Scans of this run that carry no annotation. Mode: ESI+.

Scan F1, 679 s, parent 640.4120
640.410, 100; 87.048, 11; 226.956, 9; 390.855, 6; 203.133, 6;
430.842, 6; 90.978, 6; 415.256, 5

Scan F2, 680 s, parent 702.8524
226.955, 100; 87.049, 57; 117.095, 29; 699.462, 19; 175.137, 16;
200.126, 16; 229.145, 15; 233.182, 15; 261.171, 15; 158.966, 15;
203.131, 13; 525.351, 13; 359.210, 12; 690.466, 12; 452.291, 11;
540.357, 11; 186.129, 11; 475.282, 10; 157.127, 10; 701.118, 10;
145.089, 9; 115.080, 9

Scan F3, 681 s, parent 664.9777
226.955, 100; 158.969, 84; 554.385, 73; 467.308, 62; 525.355, 57;
87.050, 49; 583.401, 40; 438.295, 39; 583.901, 38; 496.848, 37;
663.415, 35; 409.267, 31; 612.413, 31; 117.095, 28; 409.936, 26;
473.982, 26; 410.263, 25; 438.796, 24; 525.854, 24; 613.431, 23

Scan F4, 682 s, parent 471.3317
471.332, 100; 135.010, 6; 90.981, 4

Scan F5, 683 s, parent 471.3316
471.332, 100; 469.327, 6; 135.007, 6

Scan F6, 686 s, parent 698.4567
695.479, 100; 695.231, 94; 698.452, 62; 226.955, 59; 695.733, 55;
694.980, 53; 695.984, 22; 158.968, 20; 87.048, 19; 90.981, 13;
696.232, 11; 362.930, 8; 559.511, 7; 409.271, 6; 99.085, 6;
695.416, 6; 696.461, 6; 511.337, 6; 525.358, 6; 447.299, 6;
554.375, 6; 641.430, 5

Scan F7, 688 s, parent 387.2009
387.199, 100; 385.257, 26; 341.194, 23; 342.197, 6; 283.154, 5

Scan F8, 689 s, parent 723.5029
87.048, 100; 226.955, 38; 200.127, 38; 203.132, 35; 709.487, 30;
175.135, 21; 475.287, 19; 720.493, 19; 721.266, 19; 158.969, 18;
720.747, 17; 721.497, 15; 255.161, 14; 706.483, 14; 721.097, 14;
531.353, 14; 229.142, 13; 533.346, 13; 341.190, 13; 423.778, 13;
554.380, 13; 525.355, 12

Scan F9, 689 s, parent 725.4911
725.484, 100; 87.048, 40; 200.128, 15; 226.952, 12; 203.131, 11;
261.171, 11; 533.334, 9; 709.482, 9; 649.430, 8; 709.821, 8;
216.926, 8; 117.096, 8; 81.037, 7; 554.380, 7; 175.138, 7;
158.967, 7; 705.803, 7; 99.086, 7; 341.193, 6; 475.295, 6;
385.244, 6; 612.419, 6

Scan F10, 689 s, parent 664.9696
226.954, 100; 158.967, 64; 87.049, 51; 583.390, 43; 554.376, 40;
525.352, 39; 438.294, 34; 90.981, 31; 467.314, 30; 409.768, 30;
186.131, 26; 612.412, 26; 661.445, 22; 351.229, 21; 389.258, 21;
438.789, 21; 496.331, 20; 380.252, 19; 505.303, 19; 603.393, 18;
663.431, 18; 554.876, 17

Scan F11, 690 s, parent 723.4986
87.048, 100; 226.955, 48; 117.095, 36; 261.175, 28; 200.125, 28;
710.142, 26; 203.132, 22; 720.516, 22; 709.474, 22; 709.805, 22;
721.492, 21; 157.126, 19; 720.978, 18; 475.287, 17; 175.137, 16;
359.211, 16; 216.924, 15; 720.469, 15; 158.968, 15; 319.212, 14;
417.244, 14; 573.366, 14

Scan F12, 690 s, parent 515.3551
515.356, 100; 176.069, 10; 175.037, 8; 158.968, 5; 184.895, 4;
174.940, 4; 89.065, 4

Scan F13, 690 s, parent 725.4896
725.485, 100; 87.048, 43; 203.130, 20; 226.956, 11; 417.248, 10;
216.925, 10; 475.286, 8; 200.127, 7; 229.147, 7; 496.337, 6;
233.177, 6; 591.381, 6; 145.092, 6; 423.267, 6; 359.201, 5;
261.170, 5; 710.146, 5; 709.813, 5; 452.296, 5; 356.217, 5;
713.975, 5; 706.466, 5

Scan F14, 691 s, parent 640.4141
640.408, 100; 87.048, 17; 226.953, 9; 157.128, 8; 638.083, 6;
175.039, 6; 158.969, 6

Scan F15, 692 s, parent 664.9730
226.954, 100; 158.970, 52; 87.046, 30; 554.372, 26; 447.299, 24;
313.197, 24; 526.358, 23; 525.858, 20; 496.331, 20; 583.390, 20;
438.290, 19; 438.793, 19; 467.315, 18; 525.349, 16; 351.222, 16;
663.421, 15; 435.291, 15; 90.979, 13; 554.876, 13

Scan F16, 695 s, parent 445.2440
445.243, 100; 399.240, 31; 443.328, 24; 176.070, 12; 175.038, 11;
341.197, 6

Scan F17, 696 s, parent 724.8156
724.815, 100; 87.048, 25; 117.095, 13; 226.955, 13; 203.134, 11;
200.128, 9; 261.172, 7; 81.036, 6; 216.925, 6; 175.138, 5;
158.966, 5; 229.145, 5; 417.250, 5; 233.177, 5; 418.258, 5;
709.489, 5; 313.198, 4; 583.389, 4; 709.735, 4; 475.291, 4;
115.080, 4

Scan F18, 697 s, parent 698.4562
695.479, 100; 695.232, 76; 226.955, 64; 698.456, 56; 694.982, 48;
695.737, 42; 695.981, 42; 87.049, 15; 158.966, 12; 696.483, 9;
696.239, 9; 389.253, 6; 99.084, 6; 157.126, 6; 496.341, 5;
695.319, 5

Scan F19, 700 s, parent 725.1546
725.148, 100; 87.048, 19; 417.250, 7; 226.955, 6; 394.250, 6;
117.098, 6; 709.748, 6; 157.124, 5; 233.177, 5; 203.130, 5;
709.820, 5; 721.490, 5; 709.487, 5; 447.303, 5; 438.289, 4;
505.339, 4; 409.270, 4; 583.893, 4; 720.269, 4; 371.237, 4;
510.331, 4; 554.377, 4

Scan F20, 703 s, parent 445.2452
445.244, 100; 399.237, 32; 443.335, 23; 175.039, 10; 341.197, 9;
107.973, 6; 443.268, 5

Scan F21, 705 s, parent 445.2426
445.242, 100; 399.236, 26; 443.337, 22; 443.292, 14; 341.196, 8;
158.969, 8; 175.036, 7; 90.981, 6; 318.059, 4

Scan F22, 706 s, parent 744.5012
744.499, 100; 200.127, 12; 87.048, 12; 203.132, 9; 117.096, 7;
742.500, 7; 226.955, 6; 417.246, 6; 742.750, 5; 175.135, 5;
741.487, 5; 729.164, 5; 200.955, 4; 261.174, 4; 158.968, 4;
591.366, 4; 731.996, 4; 452.786, 3; 157.126, 3; 423.265, 3;
429.281, 3; 603.404, 3

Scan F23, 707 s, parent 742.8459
739.260, 100; 87.048, 75; 739.508, 65; 739.756, 57; 226.955, 45;
740.014, 40; 417.246, 34; 233.176, 24; 203.128, 23; 200.125, 23;
591.381, 21; 728.818, 18; 739.821, 18; 399.224, 18; 186.131, 17;
261.174, 17; 475.299, 17; 740.193, 17; 525.349, 16; 481.816, 16

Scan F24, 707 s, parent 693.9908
691.469, 100; 691.725, 88; 226.955, 83; 691.976, 59; 692.473, 52;
692.222, 43; 158.968, 38; 467.314, 37; 438.290, 34; 525.357, 33;
690.455, 31; 496.331, 30; 554.376, 30; 583.897, 28; 117.095, 25;
409.266, 25; 216.928, 23; 380.245, 22; 667.791, 21; 87.050, 21;
389.252, 19; 679.465, 19

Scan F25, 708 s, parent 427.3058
427.307, 100; 90.982, 62; 158.970, 32; 226.956, 27; 425.285, 6

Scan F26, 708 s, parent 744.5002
744.501, 100; 87.049, 23; 742.763, 13; 203.131, 8; 226.959, 5;
728.834, 5; 175.139, 5; 229.149, 4; 592.387, 4; 417.250, 4;
319.213, 4; 258.164, 4; 200.129, 4; 729.484, 4; 157.121, 3;
583.397, 3; 742.521, 3; 729.827, 3; 233.175, 3; 117.095, 3;
377.241, 3; 89.062, 3

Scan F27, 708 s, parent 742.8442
87.048, 100; 739.510, 75; 739.260, 70; 739.001, 49; 203.132, 40;
117.096, 39; 417.254, 30; 739.764, 29; 728.836, 26; 261.171, 25;
591.381, 24; 729.172, 24; 719.484, 24; 740.842, 23; 359.197, 22;
475.289, 22; 740.529, 22; 740.172, 21; 215.150, 20; 741.111, 20;
145.085, 20

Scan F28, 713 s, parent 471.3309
471.329, 100; 135.006, 6

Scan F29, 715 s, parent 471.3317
471.331, 100; 135.008, 10; 469.343, 4

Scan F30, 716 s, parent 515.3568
515.357, 100; 176.071, 11; 175.039, 7; 226.956, 6; 90.983, 4;
469.316, 4

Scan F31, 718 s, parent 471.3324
471.330, 100; 471.237, 5

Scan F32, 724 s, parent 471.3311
471.330, 100; 135.005, 7; 90.982, 7

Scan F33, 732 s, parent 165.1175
124.091, 100; 107.064, 96; 148.092, 15; 66.040, 14; 83.065, 10;
123.082, 6; 123.099, 6; 125.074, 5; 163.100, 5; 125.091, 4;
108.065, 4

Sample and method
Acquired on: impact
Preparation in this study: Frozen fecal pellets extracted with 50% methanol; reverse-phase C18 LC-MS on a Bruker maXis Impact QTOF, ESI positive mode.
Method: LC-MS C18 positive ESI, maXis Impact
Run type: pooled QC
